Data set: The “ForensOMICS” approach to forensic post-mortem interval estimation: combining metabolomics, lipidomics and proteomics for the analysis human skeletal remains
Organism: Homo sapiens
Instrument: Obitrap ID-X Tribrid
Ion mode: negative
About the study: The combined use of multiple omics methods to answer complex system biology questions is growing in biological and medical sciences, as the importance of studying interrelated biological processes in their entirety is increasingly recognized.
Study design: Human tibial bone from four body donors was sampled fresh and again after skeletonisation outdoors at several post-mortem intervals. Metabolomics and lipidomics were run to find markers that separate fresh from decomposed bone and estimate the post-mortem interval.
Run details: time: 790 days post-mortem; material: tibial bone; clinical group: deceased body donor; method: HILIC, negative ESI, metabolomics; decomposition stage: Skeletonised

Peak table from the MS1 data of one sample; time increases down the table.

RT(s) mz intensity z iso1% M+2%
173 658.505 3.1e4 - - -
173 894.646 2.8e4 - - -
173 877.660 2.6e4 - - -
173 436.308 2.6e4 - - -
173 584.400 2.5e4 - - -
173 599.327 2.4e4 - - -
173 747.527 2.3e4 - - -
174 361.269 1.0e5 - - -
174 648.368 9.3e4 - - -
174 685.560 9.3e4 - - -
174 615.521 8.7e4 - - -
174 580.383 6.8e4 - - -
174 449.159 6.2e4 - - -
174 561.302 5.4e4 - - -
174 585.484 4.9e4 - - -
174 393.285 4.4e4 - - -
174 411.205 3.6e4 - - -
174 663.517 3.4e4 - - -
174 631.487 3.1e4 - - -
174 519.388 3.0e4 - - -
174 366.225 2.7e4 - - -
174 553.354 2.6e4 - - -
174 737.481 2.4e4 - - -
174 590.279 8.7e4 1 42 -
174 379.177 8.7e4 1 30 -
174 567.086 8.0e4 1 51 37
174 615.166 5.9e4 - - -
174 608.319 3.2e4 - - -
174 819.129 3.0e4 - - -
174 390.901 2.8e4 - - -
174 689.171 2.7e4 - - -
174 621.183 2.6e4 - - -
174 689.112 2.4e4 - - -
175 633.340 6.5e4 - - -
175 606.321 5.5e4 - - -
175 780.562 3.8e4 - - -
175 510.986 2.9e4 - - -
175 727.440 2.9e4 - - -
175 500.965 2.6e4 - - -
175 919.403 2.4e4 - - -
176 605.403 1.0e5 1 54 -
176 728.610 8.1e4 - - -
176 467.301 6.5e4 - - -
176 369.084 6.3e4 - - -
176 606.438 6.2e4 1 48 -
176 498.968 4.9e4 - - -
176 419.301 4.1e4 - - -
176 385.305 4.0e4 - - -
176 625.259 3.9e4 - - -
176 494.973 2.8e4 - - -
176 402.310 2.7e4 - - -
176 471.157 2.7e4 - - -
176 708.525 2.6e4 - - -
176 414.078 2.6e4 - - -
176 501.145 2.4e4 - - -
176 512.876 2.4e4 - - -
176 387.285 8.0e4 - - -
176 356.305 7.5e4 - - -
176 496.373 5.7e4 1 28 -
176 773.486 4.7e4 - - -
176 532.929 4.1e4 - - -
176 541.372 3.9e4 - - -
176 581.425 3.2e4 - - -
176 495.299 2.8e4 - - -
177 362.263 7.5e4 - - -
177 512.983 3.3e4 - - -
177 486.344 2.7e4 - - -
177 510.351 2.4e4 - - -
177 416.282 9.3e4 - - -
177 835.165 8.1e4 1 59 57
177 882.171 6.4e4 1 55 28
177 479.318 5.1e4 - - -
177 586.324 4.4e4 - - -
177 650.366 4.0e4 - - -
177 513.363 2.9e4 - - -
177 715.123 2.8e4 - - -
177 534.926 2.5e4 - - -
177 525.363 2.4e4 - - -
178 387.201 7.2e4 - - -
178 546.944 4.1e4 - - -
178 544.947 3.2e4 - - -
178 634.343 3.2e4 - - -
178 528.164 2.5e4 - - -
178 701.162 4.0e4 1 66 36
178 1114.014 3.4e4 - - -
179 649.124 4.8e4 - - -
179 881.170 4.6e4 - - -
179 627.052 3.6e4 1 62 -
179 645.414 3.3e4 - - -
179 516.836 3.1e4 - - -
179 683.311 2.9e4 - - -
180 672.147 1.2e5 1 62 42
180 605.334 3.7e4 - - -
180 369.172 3.6e4 - - -
180 774.375 3.3e4 - - -
181 467.336 4.8e4 - - -
181 772.374 8.6e4 - - -
181 731.329 3.7e4 - - -
181 579.458 3.3e4 - - -
181 920.150 2.7e4 - - -
183 445.083 3.6e4 - - -
183 639.536 2.9e4 - - -
183 465.356 1.1e5 1 29 -
183 795.144 4.5e4 1 79 74
183 625.152 2.4e4 - - -
184 773.376 6.7e4 - - -
184 730.327 5.3e4 - - -
184 407.187 2.7e4 - - -
185 495.367 5.4e4 - - -
185 822.163 5.1e4 - - -
185 929.574 4.4e4 1 54 -
185 919.149 4.4e4 - - -
185 576.861 3.1e4 - - -
185 510.389 2.6e4 - - -
185 921.148 3.2e4 1 53 -
185 572.850 2.6e4 - - -
186 464.312 4.6e4 - - -
187 553.329 2.6e4 - - -
187 554.380 2.3e4 1 45 -
187 977.595 5.8e4 1 63 -
187 873.156 2.9e4 1 88 -
188 881.170 1.0e5 - - -
188 950.158 2.6e4 1 95 -
188 882.171 9.0e4 1 78 41
188 655.419 6.8e4 1 49 -
188 493.334 5.3e4 1 33 -
188 967.566 4.8e4 1 72 56
188 995.149 4.8e4 1 85 74
188 994.585 3.8e4 1 72 -
188 823.163 3.8e4 1 73 -
188 898.162 3.5e4 1 64 65
188 1091.572 2.9e4 1 73 -
188 701.423 2.5e4 1 58 -
188 426.357 2.4e4 - - -
190 949.157 3.5e4 - - -
190 354.290 2.8e4 - - -
190 472.239 2.4e4 - - -
191 459.346 8.0e4 1 38 -
191 687.594 3.2e4 1 64 -
191 466.328 2.8e4 - - -
191 385.294 2.5e4 - - -
191 727.387 2.4e4 - - -
191 507.331 2.3e4 - - -
191 370.273 5.7e4 1 28 -
191 540.370 2.5e4 - - -
193 356.323 1.3e5 - - -
193 382.339 6.2e4 - - -
193 423.307 3.5e4 1 34 -
193 724.809 2.8e4 - - -
193 575.465 2.5e4 - - -
193 624.866 2.4e4 - - -
193 412.121 6.4e4 - - -
193 413.325 2.4e4 - - -
194 440.887 3.1e4 - - -
194 556.878 2.5e4 - - -
194 488.892 2.5e4 - - -
194 644.848 2.5e4 - - -
194 442.352 2.4e4 - - -
194 853.656 2.3e4 - - -
195 445.258 7.8e4 - - -
195 481.351 2.5e4 - - -
195 467.408 3.3e4 - - -
195 508.874 3.0e4 - - -
195 402.979 2.6e4 - - -
195 445.219 2.5e4 - - -
196 650.865 4.9e4 - - -
196 560.347 4.0e4 1 38 -
196 589.369 2.9e4 - - -
197 900.987 3.9e4 - - -
197 678.434 2.8e4 - - -
198 517.298 4.3e4 - - -
198 533.422 3.3e4 - - -
198 559.344 1.2e5 - - -
198 530.368 6.7e4 - - -
198 396.216 5.6e4 1 36 -
198 697.408 2.7e4 - - -
198 521.325 2.6e4 - - -
198 698.483 2.4e4 - - -
199 677.431 6.3e4 - - -
199 588.428 4.4e4 - - -
199 625.151 2.6e4 - - -
199 527.868 2.6e4 - - -
199 630.492 2.5e4 - - -
200 849.198 7.1e4 1 66 66
200 581.138 2.4e4 - - -
201 535.321 4.3e4 - - -
202 765.513 1.1e5 1 54 16
202 763.573 6.4e4 1 54 -
202 515.349 5.4e4 - - -
202 422.111 4.3e4 - - -
202 354.279 2.5e4 - - -
202 620.459 2.4e4 - - -
202 617.352 1.3e5 - - -
202 467.333 1.3e5 1 31 16
202 648.368 8.9e4 - - -
202 484.325 6.6e4 - - -
202 730.572 5.3e4 1 34 -
202 617.182 5.1e4 - - -
202 549.450 4.9e4 - - -
202 805.620 4.8e4 - - -
